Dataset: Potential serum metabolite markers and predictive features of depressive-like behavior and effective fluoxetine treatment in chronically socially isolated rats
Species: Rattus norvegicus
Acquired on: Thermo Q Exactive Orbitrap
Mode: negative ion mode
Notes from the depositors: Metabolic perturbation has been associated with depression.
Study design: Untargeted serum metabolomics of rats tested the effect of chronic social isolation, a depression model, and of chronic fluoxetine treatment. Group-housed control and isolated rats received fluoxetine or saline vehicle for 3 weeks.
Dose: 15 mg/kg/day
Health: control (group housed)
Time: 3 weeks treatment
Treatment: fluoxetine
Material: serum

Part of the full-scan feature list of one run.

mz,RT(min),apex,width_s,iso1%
186.9067,4.12,2.1e4,19,-
180.0130,4.12,1.9e4,23,-
324.9745,4.12,1.8e4,19,-
313.0711,4.12,1.8e4,13,-
223.0577,4.12,1.8e4,26,-
254.0388,4.12,1.5e4,39,-
222.8745,4.12,1.4e4,19,-
309.1741,4.12,1.4e4,46,-
144.0313,4.12,1.2e4,16,-
176.0031,4.12,1.2e4,13,-
346.0779,4.17,4.3e5,13,-
241.8993,4.17,3.5e5,19,-
220.0467,4.17,2.3e5,33,10
255.0181,4.17,8.1e4,13,-
240.9023,4.17,5.8e4,23,-
195.9066,4.17,3.3e4,23,-
239.0524,4.17,2.0e4,13,-
233.0603,4.17,1.8e4,16,-
241.9768,4.23,2.5e5,13,-
132.0466,4.23,8.5e4,13,-
222.9923,4.23,7.4e4,13,-
333.0286,4.23,6.9e4,13,-
296.9797,4.23,5.5e4,13,-
375.0867,4.23,5.5e4,23,-
693.3469,4.23,5.3e4,19,-
314.0814,4.23,4.9e4,16,-
182.9975,4.23,4.2e4,10,-
435.0750,4.23,4.0e4,19,-
291.0180,4.23,3.5e4,13,-
343.9694,4.23,3.5e4,16,-
172.0625,4.23,2.6e4,23,-
366.0680,4.23,1.8e4,13,-
79.9571,4.23,1.7e4,23,-
293.1060,4.23,1.2e4,29,-
283.0822,4.28,6.6e5,19,15
91.0043,4.28,3.4e5,29,-
179.0358,4.28,3.4e5,16,9
135.0465,4.28,3.2e5,16,8
245.0475,4.28,9.6e4,23,-
758.2896,4.28,6.9e4,16,-
